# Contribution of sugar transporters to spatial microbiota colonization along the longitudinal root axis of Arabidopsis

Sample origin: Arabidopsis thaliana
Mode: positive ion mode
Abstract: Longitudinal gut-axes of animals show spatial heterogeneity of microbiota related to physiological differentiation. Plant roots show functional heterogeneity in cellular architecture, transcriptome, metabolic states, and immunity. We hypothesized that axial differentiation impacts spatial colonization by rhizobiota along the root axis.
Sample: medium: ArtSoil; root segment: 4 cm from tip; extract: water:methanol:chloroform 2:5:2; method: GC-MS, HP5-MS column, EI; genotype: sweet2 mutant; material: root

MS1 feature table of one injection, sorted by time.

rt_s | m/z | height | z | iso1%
307 | 163.0 | 1.1e4 | - | -
307 | 86.0 | 1.8e4 | - | -
307 | 191.1 | 1.6e4 | - | -
307 | 160.0 | 3.3e3 | - | -
307 | 89.0 | 8.1e3 | - | -
307 | 119.0 | 6.6e3 | - | -
308 | 144.0 | 2.4e3 | - | -
308 | 81.0 | 1.7e4 | - | -
308 | 117.0 | 1.1e4 | - | -
308 | 96.8 | 8.5e3 | - | -
308 | 101.0 | 6.0e3 | - | -
308 | 105.0 | 5.6e3 | - | -
308 | 65.0 | 4.0e3 | - | -
308 | 114.0 | 3.3e3 | - | -
308 | 120.0 | 3.1e3 | - | -
308 | 68.0 | 2.1e3 | - | -
308 | 100.0 | 1.7e4 | - | -
308 | 157.0 | 1.2e4 | - | -
308 | 115.0 | 1.2e4 | - | -
308 | 121.0 | 1.2e4 | 1 | 17
308 | 91.0 | 1.1e4 | - | -
308 | 141.0 | 1.1e4 | - | -
308 | 99.0 | 1.1e4 | - | -
308 | 71.0 | 1.0e4 | - | -
308 | 139.0 | 8.3e3 | - | -
308 | 87.0 | 7.2e3 | - | -
308 | 102.0 | 6.4e3 | - | -
308 | 109.0 | 6.1e3 | - | -
308 | 61.0 | 5.9e3 | - | -
308 | 123.0 | 4.9e3 | - | -
308 | 113.0 | 4.4e3 | - | -
308 | 85.0 | 4.2e3 | - | -
308 | 159.0 | 4.0e3 | - | -
308 | 84.0 | 3.2e3 | - | -
308 | 158.0 | 3.1e3 | - | -
308 | 124.9 | 2.9e3 | - | -
308 | 164.0 | 2.7e3 | - | -
308 | 83.0 | 2.2e3 | - | -
309 | 237.0 | 3.5e3 | 1 | 27
311 | 84.0 | 2.6e3 | - | -
312 | 221.1 | 6.4e3 | 1 | 22
312 | 235.1 | 4.5e3 | - | -
314 | 92.0 | 2.4e3 | - | -
314 | 223.0 | 2.1e3 | - | -
315 | 173.1 | 2.9e3 | - | -
315 | 191.0 | 1.4e4 | 1 | 15
315 | 117.0 | 9.7e3 | - | -
315 | 106.0 | 4.6e3 | - | -
315 | 105.0 | 4.4e3 | - | -
318 | 204.1 | 7.4e3 | - | -
318 | 189.0 | 3.2e3 | - | -
319 | 159.0 | 1.2e4 | - | -
319 | 160.0 | 2.6e3 | - | -
319 | 91.0 | 1.2e4 | - | -
319 | 97.0 | 4.8e3 | - | -
319 | 118.0 | 1.6e4 | - | -
319 | 90.0 | 1.0e4 | - | -
319 | 100.0 | 8.6e3 | - | -
319 | 112.0 | 4.0e3 | - | -
319 | 198.0 | 3.6e3 | - | -
319 | 116.0 | 3.5e3 | - | -
319 | 92.0 | 3.2e3 | - | -
319 | 62.0 | 2.4e3 | - | -
320 | 220.1 | 2.9e3 | - | -
321 | 96.0 | 5.8e3 | - | -
321 | 181.0 | 2.8e3 | 1 | 18
321 | 81.0 | 1.5e4 | 1 | 6
321 | 157.0 | 1.3e4 | - | -
321 | 119.1 | 1.3e4 | - | -
321 | 104.0 | 1.0e4 | - | -
321 | 177.1 | 9.6e3 | 1 | 18
321 | 123.0 | 9.0e3 | - | -
321 | 216.0 | 8.6e3 | 1 | 16
321 | 125.0 | 7.8e3 | - | -
321 | 156.0 | 6.8e3 | - | -
321 | 137.0 | 6.2e3 | 1 | 17
321 | 61.0 | 5.4e3 | - | -
321 | 105.0 | 4.9e3 | - | -
321 | 124.0 | 4.0e3 | - | -
321 | 231.0 | 3.5e3 | 1 | 14
321 | 71.0 | 3.3e3 | - | -
321 | 102.0 | 3.1e3 | - | -
322 | 117.0 | 6.5e3 | - | -
322 | 87.0 | 4.9e3 | - | -
322 | 111.0 | 2.4e3 | - | -
322 | 183.1 | 2.2e3 | - | -
322 | 115.0 | 3.6e3 | - | -
323 | 66.0 | 1.8e4 | - | -
323 | 101.0 | 4.4e3 | - | -
323 | 66.9 | 2.6e3 | - | -
324 | 159.1 | 7.3e3 | - | -
324 | 251.0 | 3.3e3 | 1 | 24
324 | 267.0 | 2.9e3 | 1 | 20
324 | 95.0 | 2.4e3 | - | -
324 | 133.0 | 1.5e4 | - | -
324 | 175.0 | 1.4e4 | 1 | 21
324 | 207.0 | 1.4e4 | 1 | 24
324 | 189.0 | 9.2e3 | - | -
324 | 248.9 | 7.2e3 | 1 | 26
324 | 174.0 | 3.3e3 | - | -
324 | 161.0 | 2.4e3 | - | -
324 | 190.0 | 2.4e3 | - | -
324 | 262.1 | 1.2e4 | - | -
324 | 160.0 | 9.2e3 | - | -
324 | 140.0 | 2.7e3 | - | -
330 | 144.0 | 4.4e3 | - | -
331 | 81.0 | 6.5e3 | - | -
331 | 89.0 | 4.3e3 | - | -
331 | 155.0 | 7.4e3 | 1 | 16
331 | 161.0 | 3.2e3 | - | -
331 | 235.1 | 6.9e3 | 1 | 21
332 | 117.0 | 8.0e3 | - | -
334 | 113.0 | 1.8e4 | 1 | 14
334 | 128.0 | 4.1e3 | - | -
336 | 207.0 | 8.8e3 | 1 | 26
337 | 144.0 | 3.6e3 | - | -
337 | 116.0 | 2.7e3 | - | -
337 | 84.0 | 2.6e3 | - | -
337 | 146.1 | 3.5e3 | - | -
338 | 191.0 | 5.1e3 | 1 | 19
338 | 265.0 | 8.3e3 | - | -
338 | 249.0 | 5.2e3 | - | -
338 | 265.9 | 2.8e3 | - | -
338 | 193.0 | 2.7e3 | 1 | 16
338 | 250.9 | 2.1e3 | - | -
339 | 307.0 | 1.0e4 | 1 | 17
339 | 253.0 | 4.3e3 | 1 | 18
340 | 104.0 | 5.3e3 | - | -
340 | 89.0 | 3.3e3 | - | -
343 | 167.0 | 3.0e3 | - | -
343 | 155.0 | 3.3e3 | - | -
343 | 163.0 | 2.5e3 | - | -
344 | 207.0 | 9.4e3 | 1 | 25
345 | 129.0 | 3.1e3 | - | -
345 | 113.0 | 2.6e3 | - | -
347 | 99.1 | 5.0e3 | - | -
347 | 98.1 | 4.3e3 | - | -
347 | 71.1 | 3.2e3 | - | -
348 | 87.0 | 3.8e3 | - | -
348 | 83.0 | 2.0e3 | - | -
349 | 251.0 | 3.4e3 | - | -
350 | 136.0 | 7.6e3 | 1 | 13
350 | 150.0 | 4.8e3 | - | -
350 | 151.0 | 2.1e3 | - | -
350 | 146.1 | 3.0e3 | - | -
351 | 175.1 | 8.7e3 | 1 | 17
351 | 160.0 | 2.8e3 | 1 | 18
352 | 115.0 | 2.4e3 | - | -
352 | 219.1 | 3.0e3 | 1 | 18
355 | 197.1 | 4.5e3 | 1 | 16
355 | 120.0 | 3.7e3 | - | -
355 | 241.0 | 4.1e3 | 1 | 15
356 | 67.0 | 2.6e3 | - | -
356 | 122.0 | 1.3e4 | 1 | 13
356 | 97.0 | 5.5e3 | - | -
356 | 137.0 | 3.1e3 | - | -
356 | 92.0 | 2.3e3 | - | -
356 | 95.0 | 2.2e3 | - | -
356 | 138.0 | 2.1e3 | - | -
356 | 136.0 | 8.0e3 | - | -
356 | 181.0 | 5.4e3 | 1 | 14
356 | 112.0 | 2.4e3 | - | -
356 | 84.0 | 2.1e3 | - | -
356 | 83.0 | 2.4e3 | - | -
357 | 119.0 | 4.6e3 | - | -
357 | 248.9 | 3.9e3 | 1 | 26
357 | 211.0 | 3.6e3 | 1 | 11
357 | 96.0 | 3.5e3 | - | -
357 | 85.0 | 2.6e3 | - | -
357 | 140.0 | 2.3e3 | - | -
358 | 193.0 | 1.3e4 | 1 | 23
358 | 247.0 | 1.2e4 | 1 | 26
358 | 189.0 | 1.1e4 | - | -
358 | 133.0 | 1.1e4 | - | -
358 | 263.0 | 8.4e3 | 1 | 31
358 | 177.0 | 7.3e3 | 1 | 22
358 | 265.0 | 7.3e3 | 1 | 29
358 | 205.0 | 4.3e3 | - | -
358 | 190.0 | 2.7e3 | - | -
358 | 162.9 | 2.5e3 | 1 | 18
358 | 174.9 | 2.2e3 | - | -
358 | 124.0 | 2.2e3 | - | -
358 | 145.0 | 2.1e3 | - | -
358 | 117.0 | 4.5e3 | - | -
358 | 203.0 | 3.4e3 | - | -
359 | 89.0 | 2.3e3 | - | -
359 | 97.0 | 3.7e3 | - | -
359 | 171.1 | 3.7e3 | 1 | 22
359 | 115.0 | 3.3e3 | - | -
359 | 87.0 | 2.9e3 | - | -
359 | 113.1 | 4.2e3 | - | -
360 | 146.1 | 3.0e3 | - | -
362 | 229.0 | 2.5e3 | 1 | 14
364 | 174.0 | 8.3e3 | 1 | 15
364 | 115.0 | 2.6e3 | - | -
364 | 89.0 | 2.1e3 | - | -
364 | 228.0 | 4.2e3 | - | -
366 | 128.0 | 5.0e3 | - | -
366 | 97.1 | 4.3e3 | - | -
366 | 95.0 | 2.1e3 | - | -
367 | 166.0 | 4.9e3 | 1 | 16
367 | 151.0 | 1.4e4 | 1 | 18
368 | 71.1 | 3.0e3 | - | -
368 | 174.0 | 6.7e3 | - | -
369 | 186.0 | 2.2e3 | - | -
369 | 175.0 | 2.1e3 | - | -
369 | 279.1 | 1.9e4 | 1 | 29
369 | 193.0 | 1.0e4 | 1 | 19
369 | 247.0 | 9.6e3 | 1 | 28
369 | 189.0 | 9.3e3 | - | -
369 | 263.0 | 6.8e3 | 1 | 30
369 | 177.0 | 6.5e3 | - | -
369 | 265.0 | 5.9e3 | 1 | 27
369 | 140.0 | 5.0e3 | - | -
369 | 211.0 | 3.6e3 | 1 | 19
369 | 136.0 | 3.5e3 | - | -
369 | 205.0 | 3.5e3 | - | -
369 | 299.1 | 2.6e3 | - | -
369 | 203.0 | 2.5e3 | - | -
369 | 162.9 | 2.4e3 | - | -
370 | 110.0 | 1.7e4 | - | -
370 | 145.0 | 3.6e3 | - | -
370 | 187.0 | 3.1e3 | 1 | 16
370 | 96.0 | 2.5e3 | - | -
370 | 104.0 | 2.4e3 | - | -
370 | 124.0 | 2.2e3 | - | -
371 | 101.0 | 5.8e3 | - | -
371 | 87.0 | 3.3e3 | - | -
371 | 100.0 | 3.1e3 | - | -
372 | 131.0 | 1.7e4 | - | -
372 | 88.1 | 1.4e4 | - | -
372 | 102.0 | 6.0e3 | - | -
372 | 129.0 | 4.5e3 | - | -
372 | 115.0 | 4.5e3 | - | -
372 | 61.0 | 3.2e3 | - | -
372 | 89.0 | 2.8e3 | - | -
372 | 105.0 | 2.5e3 | - | -
372 | 175.0 | 2.4e3 | - | -
372 | 66.9 | 3.8e3 | - | -
372 | 203.0 | 3.3e3 | - | -
374 | 128.0 | 3.3e3 | - | -
375 | 174.1 | 6.8e3 | - | -
376 | 221.0 | 3.6e3 | 1 | 26
377 | 146.1 | 2.2e3 | - | -
377 | 117.0 | 1.1e4 | - | -
377 | 129.0 | 3.4e3 | - | -
377 | 145.0 | 2.2e3 | - | -
377 | 81.0 | 2.1e3 | - | -
377 | 132.0 | 5.7e3 | - | -
380 | 105.0 | 2.5e3 | - | -
380 | 192.0 | 2.5e3 | - | -
381 | 177.1 | 1.6e4 | - | -
381 | 66.1 | 1.2e4 | - | -
381 | 133.0 | 9.7e3 | - | -
381 | 161.0 | 6.7e3 | - | -
381 | 103.0 | 6.1e3 | - | -
381 | 178.0 | 3.9e3 | - | -
381 | 81.0 | 2.6e3 | - | -
381 | 66.9 | 2.5e3 | - | -
381 | 205.1 | 1.4e4 | 1 | 25
382 | 207.0 | 9.8e3 | 1 | 24
382 | 281.1 | 3.4e3 | - | -
382 | 192.9 | 2.6e3 | 1 | 21
382 | 146.1 | 2.2e3 | - | -
385 | 173.1 | 3.7e3 | 1 | 16
386 | 145.0 | 5.6e3 | - | -
386 | 160.0 | 5.5e3 | 1 | 19
386 | 98.1 | 3.8e3 | - | -
386 | 83.1 | 3.4e3 | - | -
386 | 144.0 | 2.8e3 | - | -
386 | 201.1 | 1.1e4 | 1 | 17
386 | 117.0 | 5.4e3 | - | -
386 | 129.0 | 4.0e3 | - | -
389 | 156.0 | 2.1e3 | - | -
389 | 154.0 | 6.6e3 | 1 | 13
389 | 146.1 | 3.6e3 | - | -
390 | 217.0 | 6.2e3 | 1 | 23
390 | 170.0 | 3.6e3 | - | -
390 | 102.0 | 2.8e3 | - | -
391 | 146.1 | 2.3e3 | - | -
393 | 154.0 | 1.1e4 | - | -
393 | 173.0 | 3.6e3 | - | -
393 | 155.0 | 2.9e3 | - | -
393 | 311.0 | 2.0e3 | - | -
396 | 83.1 | 1.4e4 | 1 | 11
396 | 145.0 | 9.1e3 | - | -
396 | 159.1 | 9.0e3 | - | -
396 | 115.1 | 4.8e3 | - | -
396 | 143.0 | 4.5e3 | - | -
396 | 160.0 | 4.1e3 | 1 | 19
396 | 109.1 | 3.7e3 | - | -
396 | 111.0 | 3.1e3 | - | -
396 | 146.1 | 2.8e3 | - | -
396 | 173.0 | 2.4e3 | - | -
396 | 117.0 | 9.3e3 | - | -
396 | 129.0 | 7.3e3 | - | -
396 | 113.1 | 6.4e3 | - | -
396 | 66.9 | 2.2e3 | - | -
397 | 105.0 | 4.1e3 | - | -
398 | 136.0 | 3.0e3 | - | -
399 | 274.0 | 2.8e3 | 1 | 23
399 | 244.0 | 1.5e4 | 1 | 18
399 | 151.0 | 9.7e3 | - | -
399 | 152.0 | 4.0e3 | - | -
400 | 98.1 | 2.6e3 | - | -
400 | 103.0 | 1.3e4 | 1 | 12
400 | 100.0 | 5.5e3 | - | -
400 | 133.0 | 4.9e3 | - | -
400 | 191.0 | 2.8e3 | - | -
400 | 101.1 | 2.0e3 | - | -
400 | 67.0 | 2.0e3 | - | -
400 | 187.1 | 1.2e4 | 1 | 19
400 | 190.1 | 9.5e3 | - | -
400 | 218.1 | 5.0e3 | 1 | 25
400 | 94.0 | 2.9e3 | - | -
400 | 128.0 | 2.8e3 | - | -
400 | 81.0 | 2.3e3 | - | -
401 | 204.1 | 4.3e3 | 1 | 23
406 | 155.0 | 2.0e3 | - | -
407 | 146.0 | 2.1e3 | - | -
410 | 278.1 | 1.6e4 | 1 | 27
410 | 221.1 | 1.4e4 | 1 | 24
410 | 205.0 | 1.2e4 | 1 | 22
410 | 110.0 | 1.2e4 | - | -
410 | 133.2 | 6.3e3 | - | -
410 | 151.0 | 4.6e3 | - | -
410 | 209.0 | 4.0e3 | - | -
410 | 191.0 | 3.6e3 | - | -
410 | 189.0 | 2.2e3 | - | -
411 | 105.0 | 1.3e4 | - | -
411 | 88.0 | 8.8e3 | - | -
411 | 103.0 | 8.6e3 | - | -
411 | 106.0 | 3.4e3 | - | -
411 | 176.0 | 3.2e3 | - | -
411 | 192.9 | 2.7e3 | 1 | 22
411 | 104.0 | 2.5e3 | - | -
411 | 204.0 | 4.9e3 | - | -
411 | 87.1 | 1.7e4 | - | -
411 | 126.1 | 1.3e4 | - | -
411 | 81.1 | 8.8e3 | - | -
411 | 95.1 | 7.7e3 | - | -
411 | 141.1 | 6.8e3 | - | -
411 | 112.1 | 4.4e3 | - | -
411 | 91.0 | 3.9e3 | - | -
411 | 108.0 | 3.4e3 | - | -
411 | 121.0 | 2.9e3 | - | -
411 | 114.0 | 2.8e3 | - | -
411 | 109.1 | 2.5e3 | - | -
411 | 139.1 | 1.4e4 | - | -
411 | 82.1 | 1.3e4 | - | -
411 | 96.1 | 1.1e4 | - | -
411 | 122.1 | 1.0e4 | - | -
411 | 124.1 | 9.0e3 | - | -
411 | 138.1 | 8.8e3 | - | -
411 | 67.0 | 8.2e3 | - | -
411 | 94.1 | 7.0e3 | - | -
411 | 80.1 | 6.6e3 | - | -
411 | 123.1 | 6.5e3 | - | -
411 | 100.0 | 4.8e3 | - | -
411 | 111.1 | 4.7e3 | - | -
411 | 68.0 | 4.2e3 | - | -
411 | 93.0 | 4.0e3 | - | -
411 | 101.0 | 3.5e3 | - | -
411 | 71.0 | 3.2e3 | - | -
411 | 140.1 | 3.2e3 | - | -
411 | 190.0 | 2.1e3 | - | -
411 | 113.0 | 2.1e3 | - | -
414 | 325.1 | 1.0e4 | - | -
414 | 265.0 | 4.0e3 | - | -
414 | 326.1 | 3.7e3 | - | -
414 | 248.9 | 2.6e3 | 1 | 28
414 | 191.0 | 2.4e3 | - | -
414 | 192.9 | 2.2e3 | - | -
414 | 327.0 | 2.3e3 | 1 | 33
415 | 228.0 | 6.0e3 | 1 | 20
415 | 129.0 | 3.1e3 | - | -
415 | 87.1 | 1.5e4 | - | -
415 | 82.1 | 1.2e4 | - | -
415 | 67.0 | 7.6e3 | - | -
415 | 95.1 | 6.2e3 | - | -
415 | 112.0 | 4.4e3 | - | -
415 | 140.1 | 3.8e3 | - | -
415 | 108.0 | 3.7e3 | - | -
415 | 70.0 | 3.5e3 | - | -
415 | 105.0 | 2.7e3 | - | -
415 | 139.1 | 1.4e4 | - | -
415 | 126.0 | 1.2e4 | - | -
415 | 96.1 | 1.1e4 | - | -
415 | 124.1 | 9.3e3 | 1 | 13
415 | 81.1 | 8.8e3 | - | -
415 | 138.1 | 6.9e3 | - | -
415 | 122.1 | 6.8e3 | - | -
415 | 141.1 | 6.5e3 | - | -
415 | 80.0 | 6.1e3 | - | -
415 | 123.1 | 6.1e3 | - | -
415 | 94.1 | 5.4e3 | - | -
415 | 111.1 | 4.2e3 | - | -
415 | 68.1 | 4.2e3 | - | -
415 | 93.0 | 3.9e3 | - | -
415 | 121.0 | 2.8e3 | - | -
